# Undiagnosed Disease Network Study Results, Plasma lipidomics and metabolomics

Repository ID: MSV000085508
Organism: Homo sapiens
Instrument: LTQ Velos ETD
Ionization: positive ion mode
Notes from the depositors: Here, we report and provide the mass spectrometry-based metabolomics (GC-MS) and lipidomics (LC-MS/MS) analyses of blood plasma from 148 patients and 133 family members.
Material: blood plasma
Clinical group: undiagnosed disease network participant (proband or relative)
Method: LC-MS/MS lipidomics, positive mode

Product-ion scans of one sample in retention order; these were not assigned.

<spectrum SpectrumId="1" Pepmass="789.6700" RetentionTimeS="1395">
<mass_to_charge>184.0155 185.0331 186.0243 770.7092 771.7051</mass_to_charge>
<RelativeIntensity>100.0 21.3 6.8 9.9 17.1</RelativeIntensity>
</spectrum>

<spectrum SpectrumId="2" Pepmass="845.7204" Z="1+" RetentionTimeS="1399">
<mass_to_charge>183.9926 607.4363 662.4208 787.7156 806.5461 815.4906 816.6021 827.5656 828.6970 836.4029</mass_to_charge>
<RelativeIntensity>66.6 50.0 35.1 65.3 35.7 65.3 95.1 93.1 38.7 100.0</RelativeIntensity>
</spectrum>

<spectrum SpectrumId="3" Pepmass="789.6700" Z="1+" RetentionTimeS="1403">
<mass_to_charge>183.9780 184.9791 185.9626 770.5968 771.6094</mass_to_charge>
<RelativeIntensity>100.0 27.8 6.8 7.2 20.1</RelativeIntensity>
</spectrum>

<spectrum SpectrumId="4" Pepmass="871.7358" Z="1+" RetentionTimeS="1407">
<mass_to_charge>104.1071 184.0737 185.0775 186.0789 268.1320 486.9827 635.3863 640.6255 688.5554 791.4610</mass_to_charge>
<RelativeIntensity>7.0 100.0 12.5 5.9 13.2 4.9 4.6 3.8 6.0 4.2</RelativeIntensity>
</spectrum>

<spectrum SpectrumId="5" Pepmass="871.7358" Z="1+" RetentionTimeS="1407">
<mass_to_charge>268.0677 688.4343 689.3504 787.4988 795.5296 812.3810 813.4661 825.5337 852.6912 853.6746</mass_to_charge>
<RelativeIntensity>39.3 54.9 14.3 50.2 15.1 100.0 76.1 26.5 26.0 30.5</RelativeIntensity>
</spectrum>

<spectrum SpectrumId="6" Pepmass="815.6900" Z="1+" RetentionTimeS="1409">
<mass_to_charge>184.0274 185.0290 186.0454 797.0387 797.6652 815.6870</mass_to_charge>
<RelativeIntensity>100.0 29.3 9.3 2.3 25.2 2.7</RelativeIntensity>
</spectrum>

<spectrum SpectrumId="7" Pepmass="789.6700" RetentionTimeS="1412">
<mass_to_charge>184.0010 185.0320 185.9879 770.6157 771.6228</mass_to_charge>
<RelativeIntensity>100.0 22.4 6.8 6.6 17.5</RelativeIntensity>
</spectrum>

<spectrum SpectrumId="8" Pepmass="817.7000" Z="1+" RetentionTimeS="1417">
<mass_to_charge>183.9625 184.9921 185.9995 630.6378 757.4042 774.5172 787.3265 788.6593 799.0090 799.6174</mass_to_charge>
<RelativeIntensity>100.0 25.0 10.5 2.9 2.5 3.3 2.5 4.1 2.9 11.6</RelativeIntensity>
</spectrum>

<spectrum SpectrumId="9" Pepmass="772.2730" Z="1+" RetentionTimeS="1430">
<mass_to_charge>147.0658 149.0450 184.0736 207.0326 221.0846 225.0432 239.0952 281.0514 295.1035 299.0620</mass_to_charge>
<RelativeIntensity>11.9 42.2 8.9 16.5 100.0 59.8 28.9 38.4 20.1 27.5</RelativeIntensity>
</spectrum>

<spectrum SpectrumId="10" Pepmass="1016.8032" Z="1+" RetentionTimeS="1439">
<mass_to_charge>282.2602 308.3805 310.3845 558.5541 611.5186 707.5331 709.6548 735.4923 918.8068 998.7580</mass_to_charge>
<RelativeIntensity>11.9 100.0 31.8 7.4 21.6 10.9 32.4 12.1 7.9 7.6</RelativeIntensity>
</spectrum>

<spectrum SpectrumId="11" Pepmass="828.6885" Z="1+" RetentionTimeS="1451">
<mass_to_charge>184.0343 184.9290 566.4940 576.4172 632.5817 768.7761 769.6983 798.8342 799.6191 810.6946</mass_to_charge>
<RelativeIntensity>100.0 4.2 2.4 2.8 2.1 2.6 4.0 18.2 3.4 10.8</RelativeIntensity>
</spectrum>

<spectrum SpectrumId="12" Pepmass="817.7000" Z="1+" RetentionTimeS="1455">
<mass_to_charge>184.0351 185.0240 186.0282 799.1031 799.7490</mass_to_charge>
<RelativeIntensity>100.0 23.3 8.7 3.1 25.8</RelativeIntensity>
</spectrum>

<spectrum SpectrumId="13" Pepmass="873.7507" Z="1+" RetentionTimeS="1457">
<mass_to_charge>558.3653 590.4551 635.4310 690.7452 814.5837 815.6770 837.8436 850.4918 855.5948 856.4678</mass_to_charge>
<RelativeIntensity>30.5 18.3 84.8 42.8 28.4 80.1 39.5 17.7 100.0 22.6</RelativeIntensity>
</spectrum>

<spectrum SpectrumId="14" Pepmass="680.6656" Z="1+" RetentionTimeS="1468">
<mass_to_charge>330.2010 422.4303 604.4644 621.5819 622.5072 624.3914 644.5978 645.6185 662.5414 663.5397</mass_to_charge>
<RelativeIntensity>11.6 14.1 99.1 9.8 87.2 18.0 9.4 12.7 100.0 24.4</RelativeIntensity>
</spectrum>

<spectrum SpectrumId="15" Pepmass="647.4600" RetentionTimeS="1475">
<mass_to_charge>291.1090 329.1948 347.1345 385.2019 441.2679 535.3270 591.3809 628.6288 629.7078 647.4658</mass_to_charge>
<RelativeIntensity>2.1 2.3 7.4 11.8 100.0 1.8 33.0 2.0 2.5 57.2</RelativeIntensity>
</spectrum>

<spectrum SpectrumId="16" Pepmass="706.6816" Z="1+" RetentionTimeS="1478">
<mass_to_charge>454.2932 579.3887 580.3992 581.3535 609.5797 630.6463 646.6324 648.5609 688.6979 689.6309</mass_to_charge>
<RelativeIntensity>12.5 22.9 100.0 11.6 13.7 51.0 11.4 68.4 57.4 27.2</RelativeIntensity>
</spectrum>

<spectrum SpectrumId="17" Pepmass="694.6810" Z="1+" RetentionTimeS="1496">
<mass_to_charge>309.2372 311.2382 618.5327 636.5846 640.5800 658.5937 659.6251 663.4434 676.6661 677.4910</mass_to_charge>
<RelativeIntensity>14.3 10.8 44.5 48.3 4.3 14.5 7.4 5.6 100.0 20.6</RelativeIntensity>
</spectrum>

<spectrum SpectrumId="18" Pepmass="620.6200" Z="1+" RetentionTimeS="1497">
<mass_to_charge>250.2535 251.2569 252.2713 253.2725 264.2690 265.2723 266.2744 282.2797 283.2828 602.6220</mass_to_charge>
<RelativeIntensity>36.7 35.7 9.5 11.0 99.1 100.0 14.6 23.6 22.4 12.7</RelativeIntensity>
</spectrum>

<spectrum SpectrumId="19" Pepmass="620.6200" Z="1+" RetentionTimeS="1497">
<mass_to_charge>250.2377 251.2350 264.2697 265.2566 266.2648 282.2546 589.6067 590.6029 601.6748 602.6092</mass_to_charge>
<RelativeIntensity>17.0 17.2 45.5 47.3 14.2 6.3 14.6 11.1 100.0 78.2</RelativeIntensity>
</spectrum>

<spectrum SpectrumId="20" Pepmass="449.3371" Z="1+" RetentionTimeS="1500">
<mass_to_charge>144.0232 196.8528 246.1975 252.1332 256.3036 287.2402 350.3768</mass_to_charge>
<RelativeIntensity>69.3 80.8 72.8 92.4 68.9 80.9 100.0</RelativeIntensity>
</spectrum>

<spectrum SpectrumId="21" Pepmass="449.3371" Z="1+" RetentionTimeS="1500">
<mass_to_charge>350.3132 361.3443 389.3551 391.0709 408.1899 413.3406 420.3558 431.2695 432.1582 440.3327</mass_to_charge>
<RelativeIntensity>7.1 11.3 30.4 17.8 10.1 7.2 6.4 100.0 17.2 13.8</RelativeIntensity>
</spectrum>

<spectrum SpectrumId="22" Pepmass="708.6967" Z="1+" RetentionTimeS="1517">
<mass_to_charge>463.4653 549.6609 631.3611 632.6348 650.6127 663.3629 673.5525 690.4690 691.5688 708.7051</mass_to_charge>
<RelativeIntensity>3.4 5.0 6.1 100.0 94.1 5.8 3.7 16.9 24.4 13.7</RelativeIntensity>
</spectrum>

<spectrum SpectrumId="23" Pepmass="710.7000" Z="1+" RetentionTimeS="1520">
<mass_to_charge>411.2998 437.2988 439.3709 465.3554 493.4149 521.3958 549.4662 577.4689 692.5157 693.5106</mass_to_charge>
<RelativeIntensity>100.0 96.5 24.0 43.3 38.8 25.9 34.7 59.3 24.5 24.6</RelativeIntensity>
</spectrum>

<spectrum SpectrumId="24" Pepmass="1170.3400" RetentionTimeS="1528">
<mass_to_charge>672.4234 835.6725 1082.0796 1085.7701 1104.7836 1110.8301 1112.5107 1134.6152 1151.8212 1152.8143</mass_to_charge>
<RelativeIntensity>15.4 15.3 17.8 14.2 12.4 11.5 25.3 17.0 49.2 100.0</RelativeIntensity>
</spectrum>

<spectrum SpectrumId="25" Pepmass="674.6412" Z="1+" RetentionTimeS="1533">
<mass_to_charge>656.5971</mass_to_charge>
<RelativeIntensity>100.0</RelativeIntensity>
</spectrum>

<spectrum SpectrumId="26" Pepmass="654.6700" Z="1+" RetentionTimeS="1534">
<mass_to_charge>266.2848 267.2877 284.2950 285.2984 286.3014 303.3089 369.3925 370.3947 618.6471 636.6566</mass_to_charge>
<RelativeIntensity>10.3 12.0 13.2 22.3 7.8 4.1 7.5 4.6 6.3 100.0</RelativeIntensity>
</spectrum>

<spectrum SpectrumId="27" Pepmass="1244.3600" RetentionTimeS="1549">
<mass_to_charge>841.7067 1143.7733 1182.0284 1185.1305 1186.7487 1223.6537 1225.8855 1226.9709 1228.0739 1236.3002</mass_to_charge>
<RelativeIntensity>11.3 14.1 11.4 19.9 11.2 14.0 100.0 62.7 25.1 11.3</RelativeIntensity>
</spectrum>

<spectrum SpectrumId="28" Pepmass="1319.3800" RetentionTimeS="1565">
<mass_to_charge>847.8561 937.6567 1183.6899 1228.4867 1253.2230 1260.0549 1261.8972 1286.1984 1301.1436 1301.9274</mass_to_charge>
<RelativeIntensity>26.8 29.3 24.3 28.0 24.3 50.5 26.9 25.1 100.0 44.6</RelativeIntensity>
</spectrum>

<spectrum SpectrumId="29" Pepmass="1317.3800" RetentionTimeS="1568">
<mass_to_charge>892.7936 1061.6897 1171.9786 1226.2585 1231.9482 1241.7766 1267.4066 1281.1494 1299.0498 1299.8685</mass_to_charge>
<RelativeIntensity>12.9 11.5 11.8 11.6 25.3 11.9 15.5 18.5 99.4 100.0</RelativeIntensity>
</spectrum>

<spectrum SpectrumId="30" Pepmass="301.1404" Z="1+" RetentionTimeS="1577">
<mass_to_charge>110.9219 133.0565 149.1158 171.0663 212.9065 241.0474 243.2328 245.0581 264.1084 283.1958</mass_to_charge>
<RelativeIntensity>33.8 23.4 26.2 71.9 20.6 42.4 32.4 100.0 38.3 54.1</RelativeIntensity>
</spectrum>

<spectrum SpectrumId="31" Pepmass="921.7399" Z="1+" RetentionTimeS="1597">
<mass_to_charge>337.1827 599.4449 600.4316 601.4283 602.4391 623.4332 624.4149 886.6275 903.7103 904.6530</mass_to_charge>
<RelativeIntensity>6.3 82.3 85.1 6.3 6.8 27.1 33.0 8.0 37.2 100.0</RelativeIntensity>
</spectrum>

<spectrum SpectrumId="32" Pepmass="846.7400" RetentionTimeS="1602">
<mass_to_charge>547.4258 548.4425 549.4152 574.4532 575.4583 600.4873 601.4551 811.6544 828.7771 829.6755</mass_to_charge>
<RelativeIntensity>17.7 37.1 34.6 13.3 15.1 23.1 31.5 8.2 10.8 100.0</RelativeIntensity>
</spectrum>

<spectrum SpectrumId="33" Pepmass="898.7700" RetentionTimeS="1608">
<mass_to_charge>597.5063 598.4646 599.4808 600.4802 601.4854 602.4811 603.4826 863.7013 880.8582 881.7214</mass_to_charge>
<RelativeIntensity>2.9 10.0 18.9 34.3 31.3 8.9 7.7 6.1 21.7 100.0</RelativeIntensity>
</spectrum>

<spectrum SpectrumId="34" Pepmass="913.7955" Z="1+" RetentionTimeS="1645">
<mass_to_charge>590.6235 600.4802 604.6860 614.5933 615.5444 616.5965 628.5663 878.7292 895.9313 896.7620</mass_to_charge>
<RelativeIntensity>11.2 16.2 14.1 12.2 17.2 36.6 10.5 12.2 16.1 100.0</RelativeIntensity>
</spectrum>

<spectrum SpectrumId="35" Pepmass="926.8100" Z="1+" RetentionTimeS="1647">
<mass_to_charge>576.4200 577.4484 578.4622 603.4702 626.4510 627.4448 652.4792 653.4670 908.7096 909.6913</mass_to_charge>
<RelativeIntensity>12.8 14.5 16.3 14.2 19.8 18.4 24.6 18.2 41.0 100.0</RelativeIntensity>
</spectrum>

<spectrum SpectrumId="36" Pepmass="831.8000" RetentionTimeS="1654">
<mass_to_charge>523.4988 524.5100 525.5081 549.5056 570.6858 571.6165 572.5437 575.5012 603.5898 814.7901</mass_to_charge>
<RelativeIntensity>12.4 33.4 32.8 1.8 28.2 88.4 100.0 3.0 1.6 8.9</RelativeIntensity>
</spectrum>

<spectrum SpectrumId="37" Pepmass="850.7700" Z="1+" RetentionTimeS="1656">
<mass_to_charge>549.4998 550.4790 551.4495 576.4985 577.4772 578.4844 579.4838 604.5612 605.4997 833.7079</mass_to_charge>
<RelativeIntensity>32.5 100.0 93.8 49.2 66.4 34.1 40.0 24.3 29.1 28.4</RelativeIntensity>
</spectrum>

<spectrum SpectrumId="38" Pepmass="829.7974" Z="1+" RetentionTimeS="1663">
<mass_to_charge>95.0855 152.9795 225.2216 272.2975 523.4755 524.4766 570.5493 571.5509 646.3285 813.4406</mass_to_charge>
<RelativeIntensity>10.3 4.2 11.9 7.1 18.9 38.2 33.4 100.0 3.9 4.0</RelativeIntensity>
</spectrum>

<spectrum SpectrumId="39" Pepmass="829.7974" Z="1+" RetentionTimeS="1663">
<mass_to_charge>523.4258 524.4238 569.5674 570.5214 571.4857 813.6781</mass_to_charge>
<RelativeIntensity>21.1 33.8 1.9 47.0 100.0 6.3</RelativeIntensity>
</spectrum>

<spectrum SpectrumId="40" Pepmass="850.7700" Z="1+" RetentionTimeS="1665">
<mass_to_charge>550.4643 551.4598 552.4573 553.4454 575.4539 576.4627 577.4377 578.4601 579.4560 833.6271</mass_to_charge>
<RelativeIntensity>28.9 47.9 57.6 56.9 22.7 79.5 100.0 16.9 23.2 16.0</RelativeIntensity>
</spectrum>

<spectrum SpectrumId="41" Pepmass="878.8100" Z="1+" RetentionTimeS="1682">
<mass_to_charge>577.6320 578.5699 579.4662 603.5880 604.5593 605.4962 860.7305 861.7454</mass_to_charge>
<RelativeIntensity>39.7 100.0 51.6 18.6 56.5 32.4 9.3 13.1</RelativeIntensity>
</spectrum>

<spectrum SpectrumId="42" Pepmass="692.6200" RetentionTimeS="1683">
<mass_to_charge>286.3222 369.3531 370.3748 371.3731 465.2828 535.3193 674.6258 675.5931 676.5352 684.3704</mass_to_charge>
<RelativeIntensity>3.4 32.4 100.0 62.7 3.2 4.1 8.0 24.4 3.6 4.1</RelativeIntensity>
</spectrum>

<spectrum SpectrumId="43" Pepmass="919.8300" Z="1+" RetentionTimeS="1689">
<mass_to_charge>551.5851 575.4805 577.5435 603.7809 604.5864 637.5676 638.4434 649.5688 663.5848 901.8745</mass_to_charge>
<RelativeIntensity>51.2 49.7 77.2 51.4 44.7 62.0 51.6 82.9 72.3 100.0</RelativeIntensity>
</spectrum>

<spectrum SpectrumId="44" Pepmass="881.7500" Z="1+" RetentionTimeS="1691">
<mass_to_charge>577.5179 579.4638 580.4847 581.4551 597.5115 599.4307 600.4360 603.4782 625.4359 626.4263</mass_to_charge>
<RelativeIntensity>14.9 4.5 6.5 5.1 6.4 100.0 5.3 9.1 80.4 4.8</RelativeIntensity>
</spectrum>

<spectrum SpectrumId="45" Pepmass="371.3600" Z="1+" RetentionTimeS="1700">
<mass_to_charge>216.1085 234.1581 243.1587 244.1543 245.1475 258.1718 259.1719 260.1755 274.1742 288.2103</mass_to_charge>
<RelativeIntensity>36.4 37.1 45.9 100.0 46.0 62.4 40.8 73.7 49.6 56.4</RelativeIntensity>
</spectrum>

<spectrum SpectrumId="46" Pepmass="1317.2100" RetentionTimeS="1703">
<mass_to_charge>693.2855 976.9916 1137.3479 1253.8337 1266.5581 1269.7539 1278.9480 1282.0696 1298.8689 1300.0204</mass_to_charge>
<RelativeIntensity>9.7 12.4 24.9 21.8 11.6 16.2 11.3 13.5 100.0 18.8</RelativeIntensity>
</spectrum>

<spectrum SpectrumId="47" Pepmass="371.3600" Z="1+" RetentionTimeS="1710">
<mass_to_charge>162.0334 190.0711 216.0949 234.1630 244.1076 245.1268 258.1262 259.1322 260.1586 288.2003</mass_to_charge>
<RelativeIntensity>48.6 44.9 43.4 49.0 100.0 58.1 55.0 57.3 62.4 53.9</RelativeIntensity>
</spectrum>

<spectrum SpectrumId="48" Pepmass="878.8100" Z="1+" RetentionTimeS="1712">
<mass_to_charge>551.4767 577.5704 578.5339 579.4676 603.5894 605.4694 861.6663</mass_to_charge>
<RelativeIntensity>12.8 75.7 9.9 66.1 1.4 100.0 8.7</RelativeIntensity>
</spectrum>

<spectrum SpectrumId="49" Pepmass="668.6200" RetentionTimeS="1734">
<mass_to_charge>311.3135 369.3294 370.3057 371.3271 608.3881 632.5755 650.7051 651.5925 659.4532 660.3875</mass_to_charge>
<RelativeIntensity>29.7 100.0 66.3 42.6 12.0 7.4 33.0 32.1 7.9 8.1</RelativeIntensity>
</spectrum>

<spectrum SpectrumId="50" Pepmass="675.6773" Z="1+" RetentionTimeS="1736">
<mass_to_charge>147.1163 185.2031 257.7913 305.2461 306.2488 307.2513 369.3510 370.3556 371.3610 441.7190</mass_to_charge>
<RelativeIntensity>12.2 11.1 11.2 56.1 100.0 31.3 17.6 36.0 16.0 14.9</RelativeIntensity>
</spectrum>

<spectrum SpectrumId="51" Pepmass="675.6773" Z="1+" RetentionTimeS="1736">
<mass_to_charge>271.3393 305.2645 306.2634 307.2802 369.3624 517.3297 619.3542 657.6660 658.6000 659.3989</mass_to_charge>
<RelativeIntensity>2.4 84.8 100.0 39.5 74.8 2.6 2.8 10.3 6.8 3.4</RelativeIntensity>
</spectrum>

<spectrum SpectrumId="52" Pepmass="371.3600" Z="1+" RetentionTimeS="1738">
<mass_to_charge>162.0937 190.1223 204.1553 216.1686 244.2453 258.2683 259.2548 260.2301 274.2891 288.3031</mass_to_charge>
<RelativeIntensity>40.3 43.8 40.7 43.4 100.0 57.6 39.3 75.8 54.9 56.3</RelativeIntensity>
</spectrum>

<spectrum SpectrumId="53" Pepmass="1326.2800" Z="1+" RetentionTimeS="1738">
<mass_to_charge>674.5358 813.5488 1116.5913 1174.7812 1180.9282 1266.4442 1267.9503 1292.6906 1295.9473 1296.9344</mass_to_charge>
<RelativeIntensity>36.3 52.8 55.1 52.5 37.2 100.0 95.2 65.3 27.1 13.3</RelativeIntensity>
</spectrum>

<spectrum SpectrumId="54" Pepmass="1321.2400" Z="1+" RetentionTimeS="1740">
<mass_to_charge>1134.9198 1235.9768 1261.2814 1265.0813 1277.3486 1282.6544 1283.8932 1285.7595 1303.2538 1304.1946</mass_to_charge>
<RelativeIntensity>48.2 17.5 19.7 24.0 23.4 43.9 26.0 100.0 37.0 89.4</RelativeIntensity>
</spectrum>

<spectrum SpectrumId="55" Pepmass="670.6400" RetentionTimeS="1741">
<mass_to_charge>303.1739 369.3454 370.3188 371.3373 579.5312 597.4299 612.5311 635.3237 652.5733 653.3518</mass_to_charge>
<RelativeIntensity>100.0 25.2 67.9 35.1 8.1 5.8 6.1 7.4 17.4 11.0</RelativeIntensity>
</spectrum>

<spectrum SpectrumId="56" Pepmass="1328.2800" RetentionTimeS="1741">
<mass_to_charge>641.6985 807.6466 1108.1682 1214.6871 1262.9823 1278.2402 1284.2256 1285.7026 1310.0292 1328.2836</mass_to_charge>
<RelativeIntensity>13.6 8.0 7.9 19.2 8.7 9.6 7.4 12.8 15.3 100.0</RelativeIntensity>
</spectrum>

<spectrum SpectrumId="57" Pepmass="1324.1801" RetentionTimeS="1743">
<mass_to_charge>673.4452 1070.0115 1086.8632 1219.0885 1264.4490 1282.0327 1293.9384 1306.2256 1306.8773 1311.8937</mass_to_charge>
<RelativeIntensity>82.2 67.0 32.7 29.6 67.3 73.1 100.0 42.6 42.4 30.3</RelativeIntensity>
</spectrum>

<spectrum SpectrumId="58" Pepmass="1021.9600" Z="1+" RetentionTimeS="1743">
<mass_to_charge>369.2868 370.2830 371.3149 650.5891 651.6085 652.5872 653.5455 691.6495 738.7069 739.6718</mass_to_charge>
<RelativeIntensity>100.0 97.5 31.9 29.3 30.4 53.0 51.6 26.4 37.9 48.5</RelativeIntensity>
</spectrum>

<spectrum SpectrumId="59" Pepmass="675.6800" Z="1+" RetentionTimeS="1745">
<mass_to_charge>135.1158 136.1192 161.1320 305.2451 306.2487 307.2517 369.3547 370.3555 371.3597 421.3124</mass_to_charge>
<RelativeIntensity>8.1 7.1 10.1 81.7 100.0 31.3 9.8 35.3 20.3 7.2</RelativeIntensity>
</spectrum>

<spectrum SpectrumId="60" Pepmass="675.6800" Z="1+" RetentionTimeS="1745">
<mass_to_charge>305.2647 306.2664 307.2415 313.3216 369.4258 370.4446 371.4463 619.2367 657.6621 658.5181</mass_to_charge>
<RelativeIntensity>62.4 100.0 37.1 1.7 5.3 4.6 2.4 1.6 2.2 1.5</RelativeIntensity>
</spectrum>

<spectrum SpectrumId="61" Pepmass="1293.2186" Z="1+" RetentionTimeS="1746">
<mass_to_charge>1041.7839 1059.6815 1060.7793 1081.8395 1096.0399 1098.0425 1204.8492 1237.8934 1256.5325 1274.9559</mass_to_charge>
<RelativeIntensity>64.5 88.9 49.2 60.7 51.9 48.4 40.7 55.7 64.3 100.0</RelativeIntensity>
</spectrum>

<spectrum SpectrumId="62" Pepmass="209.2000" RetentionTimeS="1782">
<mass_to_charge>135.0956 139.1584 149.0096 149.8440 152.1425 153.1301 166.9868 168.0494 182.0915 191.0623</mass_to_charge>
<RelativeIntensity>1.4 13.6 100.0 1.8 1.4 1.6 57.2 4.1 14.0 85.5</RelativeIntensity>
</spectrum>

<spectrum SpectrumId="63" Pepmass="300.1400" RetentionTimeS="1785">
<mass_to_charge>173.1073 181.1489 185.0417 212.2383 237.2659 243.2693 265.2322 270.2311 282.3521 283.3148</mass_to_charge>
<RelativeIntensity>12.9 14.9 27.7 15.0 26.1 8.3 7.9 10.7 11.7 100.0</RelativeIntensity>
</spectrum>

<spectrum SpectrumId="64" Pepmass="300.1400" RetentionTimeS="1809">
<mass_to_charge>200.2206 215.0589 240.2079 242.0808 246.8571 254.2542 256.1153 279.3196 282.2220 283.3410</mass_to_charge>
<RelativeIntensity>7.6 15.0 26.1 11.1 4.1 28.4 3.0 2.4 100.0 16.8</RelativeIntensity>
</spectrum>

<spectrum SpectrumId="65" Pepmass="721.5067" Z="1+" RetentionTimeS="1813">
<mass_to_charge>585.1211 595.2847 597.4821 636.2048 661.2380 663.2734 684.9930 702.5728 703.4758 704.5181</mass_to_charge>
<RelativeIntensity>31.9 63.8 28.1 56.3 100.0 34.7 33.9 34.3 78.1 55.4</RelativeIntensity>
</spectrum>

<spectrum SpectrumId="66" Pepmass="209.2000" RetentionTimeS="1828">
<mass_to_charge>69.1009 100.0723 139.0449 149.0044 163.1413 165.1799 166.9641 182.2279 191.0176 192.0442</mass_to_charge>
<RelativeIntensity>1.6 3.8 12.8 100.0 1.8 3.0 54.0 15.2 88.0 2.5</RelativeIntensity>
</spectrum>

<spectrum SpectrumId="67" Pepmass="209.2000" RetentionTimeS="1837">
<mass_to_charge>135.1210 139.0684 148.9697 149.9030 153.1792 163.1735 166.9997 189.0850 190.9905 192.0241</mass_to_charge>
<RelativeIntensity>2.0 11.1 100.0 2.1 3.5 1.1 53.8 2.2 83.8 2.7</RelativeIntensity>
</spectrum>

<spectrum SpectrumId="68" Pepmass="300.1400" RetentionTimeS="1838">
<mass_to_charge>82.0659 98.0820 114.1345 169.0026 212.0983 245.0782 258.0357 262.7473 282.2201 283.0765</mass_to_charge>
<RelativeIntensity>26.4 26.2 20.9 22.7 34.0 38.4 30.4 17.6 100.0 53.3</RelativeIntensity>
</spectrum>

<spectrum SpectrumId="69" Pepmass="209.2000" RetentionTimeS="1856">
<mass_to_charge>100.0885 135.1106 138.9918 148.9247 153.1323 166.9914 181.2294 182.1368 189.2448 190.9559</mass_to_charge>
<RelativeIntensity>2.8 1.6 12.9 98.7 2.2 52.1 2.5 16.7 2.1 100.0</RelativeIntensity>
</spectrum>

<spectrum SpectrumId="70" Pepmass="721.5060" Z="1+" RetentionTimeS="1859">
<mass_to_charge>184.0741 255.1191 343.0536 357.1468 358.1547 371.1644 469.1992 595.3305 632.1127 665.0856</mass_to_charge>
<RelativeIntensity>54.3 26.3 32.9 41.8 31.3 100.0 49.3 47.0 26.2 27.5</RelativeIntensity>
</spectrum>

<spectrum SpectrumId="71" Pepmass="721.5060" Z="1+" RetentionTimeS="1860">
<mass_to_charge>585.1426 586.0643 595.3032 636.2971 661.3425 663.4016 685.4083 702.6482 703.5925 704.5161</mass_to_charge>
<RelativeIntensity>29.8 24.6 78.6 60.3 78.2 40.3 31.1 41.5 100.0 29.1</RelativeIntensity>
</spectrum>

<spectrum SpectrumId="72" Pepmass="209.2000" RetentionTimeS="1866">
<mass_to_charge>139.0281 148.9562 163.0195 166.9747 168.0955 182.1572 190.9294</mass_to_charge>
<RelativeIntensity>11.9 100.0 1.7 49.0 1.4 11.3 89.2</RelativeIntensity>
</spectrum>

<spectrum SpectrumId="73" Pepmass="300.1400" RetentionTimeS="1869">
<mass_to_charge>116.8941 137.0783 162.0145 214.1747 238.0842 240.2198 241.3011 244.2136 244.9840 283.3011</mass_to_charge>
<RelativeIntensity>26.3 19.3 40.2 16.5 34.6 54.5 22.9 15.5 16.9 100.0</RelativeIntensity>
</spectrum>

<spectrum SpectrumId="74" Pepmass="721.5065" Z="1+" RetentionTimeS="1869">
<mass_to_charge>123.0407 181.0833 184.0736 357.1448 371.1629 384.4317 445.1924 469.1980 595.3351 698.6115</mass_to_charge>
<RelativeIntensity>31.2 44.2 61.0 48.8 100.0 28.7 27.8 40.1 67.0 33.0</RelativeIntensity>
</spectrum>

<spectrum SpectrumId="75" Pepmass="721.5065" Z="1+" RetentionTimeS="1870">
<mass_to_charge>585.1680 591.2864 595.1553 597.4563 636.2855 637.1407 661.4208 702.7748 703.5645 704.4926</mass_to_charge>
<RelativeIntensity>18.7 20.2 48.3 16.3 41.2 21.0 70.8 26.5 100.0 25.0</RelativeIntensity>
</spectrum>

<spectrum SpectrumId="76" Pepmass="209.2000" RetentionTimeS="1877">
<mass_to_charge>100.0900 139.1094 148.9700 152.1318 153.1541 163.1262 166.9361 181.2007 182.2140 191.0158</mass_to_charge>
<RelativeIntensity>2.3 15.1 99.8 2.3 3.1 1.7 56.2 1.4 13.5 100.0</RelativeIntensity>
</spectrum>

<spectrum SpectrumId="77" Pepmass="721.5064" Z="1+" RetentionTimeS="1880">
<mass_to_charge>91.8852 123.0418 137.0573 184.0732 343.0550 357.1487 371.1636 372.1618 469.2007 595.3331</mass_to_charge>
<RelativeIntensity>28.4 31.4 32.3 74.3 40.9 81.9 100.0 39.9 58.0 67.0</RelativeIntensity>
</spectrum>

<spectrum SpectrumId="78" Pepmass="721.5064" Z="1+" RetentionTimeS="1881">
<mass_to_charge>585.0079 586.0875 595.2917 597.5126 636.4153 661.3746 663.3455 702.7495 703.6835 704.6144</mass_to_charge>
<RelativeIntensity>30.6 24.7 74.1 23.5 52.8 61.7 40.4 38.8 100.0 30.7</RelativeIntensity>
</spectrum>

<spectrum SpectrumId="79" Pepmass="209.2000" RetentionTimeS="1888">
<mass_to_charge>100.1159 139.0674 148.9384 152.0708 163.1128 166.9397 168.0015 181.1844 182.1340 190.9509</mass_to_charge>
<RelativeIntensity>4.1 10.4 100.0 1.7 1.3 59.9 1.9 1.9 14.7 96.1</RelativeIntensity>
</spectrum>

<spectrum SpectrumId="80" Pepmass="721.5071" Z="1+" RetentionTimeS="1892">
<mass_to_charge>585.0507 595.3004 597.5232 636.2980 661.5256 663.2894 685.7269 702.7533 703.6772 704.5182</mass_to_charge>
<RelativeIntensity>31.5 85.2 34.4 79.7 64.2 38.9 25.3 37.3 100.0 32.9</RelativeIntensity>
</spectrum>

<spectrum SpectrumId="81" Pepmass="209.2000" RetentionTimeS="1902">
<mass_to_charge>100.1001 139.0091 148.9604 151.0628 166.9761 167.9554 181.1064 182.1695 189.7794 190.9914</mass_to_charge>
<RelativeIntensity>2.9 7.5 100.0 1.8 53.7 2.4 1.4 9.8 3.7 86.8</RelativeIntensity>
</spectrum>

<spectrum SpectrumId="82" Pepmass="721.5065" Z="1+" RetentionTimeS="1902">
<mass_to_charge>107.9670 116.0658 184.0731 357.1467 371.1617 372.1672 372.4402 469.1972 595.3398 639.0627</mass_to_charge>
<RelativeIntensity>31.6 32.1 51.5 37.8 100.0 39.6 33.0 60.3 97.9 28.9</RelativeIntensity>
</spectrum>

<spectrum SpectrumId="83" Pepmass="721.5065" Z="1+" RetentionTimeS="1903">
<mass_to_charge>586.1259 595.3160 596.4819 597.6171 636.3099 661.5369 663.6958 702.6203 703.6102 704.6412</mass_to_charge>
<RelativeIntensity>22.8 56.3 18.0 17.1 78.3 54.7 18.4 31.8 100.0 42.3</RelativeIntensity>
</spectrum>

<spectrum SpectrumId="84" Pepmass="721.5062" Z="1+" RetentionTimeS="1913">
<mass_to_charge>387.1686 595.2671 636.1393 636.9706 661.3593 663.1434 685.6345 702.5741 703.6280 704.5173</mass_to_charge>
<RelativeIntensity>26.7 82.7 100.0 36.5 90.0 37.1 30.5 24.3 98.9 52.9</RelativeIntensity>
</spectrum>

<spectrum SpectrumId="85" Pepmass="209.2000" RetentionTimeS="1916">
<mass_to_charge>100.1399 121.0987 139.0839 149.0012 166.9776 167.9462 181.0758 182.1860 189.2445 190.9671</mass_to_charge>
<RelativeIntensity>2.8 1.4 12.5 95.7 54.1 2.2 1.7 12.7 2.7 100.0</RelativeIntensity>
</spectrum>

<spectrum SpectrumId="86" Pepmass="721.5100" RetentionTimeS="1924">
<mass_to_charge>585.3159 586.1791 595.4165 597.4550 636.2967 637.1761 661.5590 702.7277 703.5079 704.5279</mass_to_charge>
<RelativeIntensity>35.6 32.5 53.0 37.9 58.0 34.6 100.0 24.8 72.7 29.8</RelativeIntensity>
</spectrum>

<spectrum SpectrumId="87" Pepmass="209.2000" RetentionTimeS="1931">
<mass_to_charge>139.0594 149.0120 150.9381 166.9774 167.9256 191.0118 191.9704</mass_to_charge>
<RelativeIntensity>16.8 100.0 1.7 50.6 2.3 92.7 1.3</RelativeIntensity>
</spectrum>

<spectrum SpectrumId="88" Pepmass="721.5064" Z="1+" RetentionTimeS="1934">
<mass_to_charge>123.0417 184.0729 197.0787 255.1218 270.3021 357.1504 371.1619 469.2001 595.3367 676.4186</mass_to_charge>
<RelativeIntensity>29.6 59.0 43.3 61.9 29.6 94.9 100.0 41.7 78.1 29.7</RelativeIntensity>
</spectrum>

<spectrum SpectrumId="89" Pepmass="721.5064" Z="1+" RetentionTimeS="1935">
<mass_to_charge>585.1589 591.3405 595.3302 636.3615 637.2266 661.4774 663.2852 702.7549 703.6321 704.4781</mass_to_charge>
<RelativeIntensity>58.0 41.0 64.1 74.0 38.5 74.1 38.0 55.2 100.0 47.7</RelativeIntensity>
</spectrum>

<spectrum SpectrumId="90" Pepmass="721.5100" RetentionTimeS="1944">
<mass_to_charge>107.9672 123.0407 184.0742 357.1492 371.1631 373.1200 469.1973 509.8953 595.3333 597.4899</mass_to_charge>
<RelativeIntensity>35.9 34.7 47.0 50.9 100.0 39.9 48.9 35.3 65.8 47.4</RelativeIntensity>
</spectrum>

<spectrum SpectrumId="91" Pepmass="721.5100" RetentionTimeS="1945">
<mass_to_charge>585.0527 591.3742 595.3132 636.2538 637.0507 661.4569 663.1182 686.0505 702.5404 703.5947</mass_to_charge>
<RelativeIntensity>49.8 35.5 68.1 100.0 27.9 90.4 52.1 34.0 39.4 94.3</RelativeIntensity>
</spectrum>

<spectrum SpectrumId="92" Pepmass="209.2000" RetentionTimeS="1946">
<mass_to_charge>100.0781 122.1516 139.0621 148.9814 153.1406 166.9527 168.1705 182.1465 190.9590 192.0504</mass_to_charge>
<RelativeIntensity>2.9 1.0 10.8 100.0 2.8 48.2 1.8 13.0 86.9 1.4</RelativeIntensity>
</spectrum>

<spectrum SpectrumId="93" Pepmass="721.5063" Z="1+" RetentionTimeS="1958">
<mass_to_charge>99.9160 107.9667 123.0420 184.0731 342.0474 357.1465 371.1628 372.1702 469.1974 595.3461</mass_to_charge>
<RelativeIntensity>29.4 31.1 37.2 41.6 26.6 69.9 100.0 45.1 65.2 38.6</RelativeIntensity>
</spectrum>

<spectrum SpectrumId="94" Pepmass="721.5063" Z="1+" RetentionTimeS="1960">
<mass_to_charge>585.2337 586.0228 595.3098 636.2718 660.7350 661.5369 663.1779 702.8147 703.5353 704.4379</mass_to_charge>
<RelativeIntensity>62.9 28.6 100.0 68.1 30.1 56.5 61.2 71.6 91.7 88.7</RelativeIntensity>
</spectrum>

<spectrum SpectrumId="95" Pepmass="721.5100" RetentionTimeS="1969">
<mass_to_charge>146.9820 181.0846 184.0735 211.0023 357.1474 371.1634 469.1998 557.6697 589.5202 595.3382</mass_to_charge>
<RelativeIntensity>29.7 28.3 28.6 27.4 31.3 100.0 28.1 28.4 27.4 76.6</RelativeIntensity>
</spectrum>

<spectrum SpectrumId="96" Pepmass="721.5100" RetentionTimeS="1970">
<mass_to_charge>585.3464 595.3814 597.5905 636.2812 637.1713 661.6534 663.4225 702.5933 703.5715 704.4407</mass_to_charge>
<RelativeIntensity>26.6 64.5 24.8 50.0 25.0 59.6 38.2 41.7 100.0 39.7</RelativeIntensity>
</spectrum>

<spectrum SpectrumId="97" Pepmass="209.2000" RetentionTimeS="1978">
<mass_to_charge>139.1328 148.9633 149.8160 151.1191 153.1634 163.0923 166.9542 181.0727 182.1489 190.9564</mass_to_charge>
<RelativeIntensity>10.6 100.0 1.5 1.3 2.9 1.2 44.9 1.3 12.6 90.3</RelativeIntensity>
</spectrum>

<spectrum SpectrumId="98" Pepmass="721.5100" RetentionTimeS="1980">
<mass_to_charge>107.9666 184.0724 197.0811 357.1461 371.1626 372.1662 385.1814 469.1962 595.3346 715.8169</mass_to_charge>
<RelativeIntensity>46.1 46.7 29.7 47.3 100.0 35.2 38.1 43.1 81.3 32.9</RelativeIntensity>
</spectrum>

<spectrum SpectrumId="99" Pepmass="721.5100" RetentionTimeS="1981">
<mass_to_charge>591.3538 595.4532 636.5628 637.2345 661.4249 663.4749 685.6828 702.6449 703.5630 704.5947</mass_to_charge>
<RelativeIntensity>35.8 71.5 60.3 41.9 71.9 44.8 25.9 48.8 100.0 33.2</RelativeIntensity>
</spectrum>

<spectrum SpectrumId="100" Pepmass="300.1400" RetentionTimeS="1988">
<mass_to_charge>168.1603 181.0209 236.1798 239.0266 239.9900 241.0990 245.1845 269.2625 282.1550 283.0555</mass_to_charge>
<RelativeIntensity>18.0 18.9 25.7 29.8 100.0 11.1 12.4 28.2 92.5 77.7</RelativeIntensity>
</spectrum>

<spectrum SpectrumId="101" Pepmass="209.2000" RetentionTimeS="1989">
<mass_to_charge>100.1361 135.0602 138.9872 148.9298 151.0818 153.1250 163.1180 166.9276 182.0995 190.9507</mass_to_charge>
<RelativeIntensity>2.6 1.8 14.1 100.0 1.2 2.0 2.3 52.1 13.8 84.3</RelativeIntensity>
</spectrum>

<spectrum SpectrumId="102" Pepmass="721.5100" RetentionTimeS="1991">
<mass_to_charge>181.8667 184.0721 211.0969 343.0584 357.1494 371.1605 372.1642 453.7343 469.2038 595.3337</mass_to_charge>
<RelativeIntensity>21.8 33.1 26.8 23.6 43.7 100.0 29.7 22.1 30.7 64.4</RelativeIntensity>
</spectrum>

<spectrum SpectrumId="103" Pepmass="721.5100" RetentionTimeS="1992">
<mass_to_charge>595.2681 597.3131 636.1981 661.4331 662.3556 663.2628 685.4401 702.3752 703.4650 704.2064</mass_to_charge>
<RelativeIntensity>97.9 35.7 81.2 88.1 37.0 56.6 32.5 33.6 100.0 49.9</RelativeIntensity>
</spectrum>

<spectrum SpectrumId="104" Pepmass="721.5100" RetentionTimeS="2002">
<mass_to_charge>107.9664 123.0415 184.0733 357.1481 371.1638 372.1705 385.1838 469.2000 575.4955 595.3411</mass_to_charge>
<RelativeIntensity>37.9 34.3 60.3 64.1 93.9 37.6 33.1 76.5 37.5 100.0</RelativeIntensity>
</spectrum>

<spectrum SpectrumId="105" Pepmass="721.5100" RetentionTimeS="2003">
<mass_to_charge>585.1989 595.3297 636.2532 637.1414 661.4329 663.2950 685.5186 702.5579 703.5685 704.5413</mass_to_charge>
<RelativeIntensity>25.1 47.0 63.7 24.1 64.1 47.3 25.9 28.7 100.0 34.4</RelativeIntensity>
</spectrum>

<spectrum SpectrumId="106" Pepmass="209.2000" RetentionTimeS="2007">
<mass_to_charge>100.1316 139.0807 148.9197 152.1012 153.1062 166.1888 166.9636 182.1502 190.0086 190.9746</mass_to_charge>
<RelativeIntensity>5.0 12.3 100.0 2.2 2.3 2.7 46.3 15.1 4.0 99.8</RelativeIntensity>
</spectrum>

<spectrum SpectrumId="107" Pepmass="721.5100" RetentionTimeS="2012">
<mass_to_charge>123.0416 153.9940 184.0757 309.3135 357.1480 371.1625 372.1674 385.1769 523.2236 595.3372</mass_to_charge>
<RelativeIntensity>55.4 33.5 39.6 33.2 58.0 92.3 38.6 34.5 32.8 100.0</RelativeIntensity>
</spectrum>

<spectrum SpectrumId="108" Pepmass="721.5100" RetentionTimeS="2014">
<mass_to_charge>585.1485 586.0673 595.2446 636.3007 660.8317 661.4755 685.3599 702.6981 703.6439 704.4144</mass_to_charge>
<RelativeIntensity>32.6 32.3 73.3 62.1 27.0 100.0 32.7 29.6 69.3 41.6</RelativeIntensity>
</spectrum>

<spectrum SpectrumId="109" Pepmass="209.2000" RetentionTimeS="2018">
<mass_to_charge>100.1116 121.0071 139.0459 148.9511 151.0761 162.8813 167.0005 182.1032 189.7940 191.0229</mass_to_charge>
<RelativeIntensity>2.2 1.2 14.3 100.0 1.7 1.6 58.3 10.9 2.9 82.6</RelativeIntensity>
</spectrum>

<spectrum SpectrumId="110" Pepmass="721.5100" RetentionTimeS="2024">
<mass_to_charge>585.1592 591.3411 595.2912 636.2228 661.3435 662.6127 663.2482 702.6071 703.4750 704.6072</mass_to_charge>
<RelativeIntensity>37.6 16.4 67.2 63.6 100.0 16.9 33.1 25.7 75.5 42.6</RelativeIntensity>
</spectrum>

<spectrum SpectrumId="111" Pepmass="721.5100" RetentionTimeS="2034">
<mass_to_charge>184.0747 210.9994 251.1248 357.1467 368.8293 371.1628 372.1678 530.1661 595.3392 595.5247</mass_to_charge>
<RelativeIntensity>46.5 26.7 23.8 52.9 27.1 100.0 34.8 28.9 49.9 24.6</RelativeIntensity>
</spectrum>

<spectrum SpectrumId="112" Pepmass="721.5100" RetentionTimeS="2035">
<mass_to_charge>501.1503 585.0625 595.2590 619.4026 636.1443 661.4228 663.1391 685.1545 702.5699 703.5752</mass_to_charge>
<RelativeIntensity>21.8 21.9 52.6 18.6 44.6 77.3 22.6 18.8 39.3 100.0</RelativeIntensity>
</spectrum>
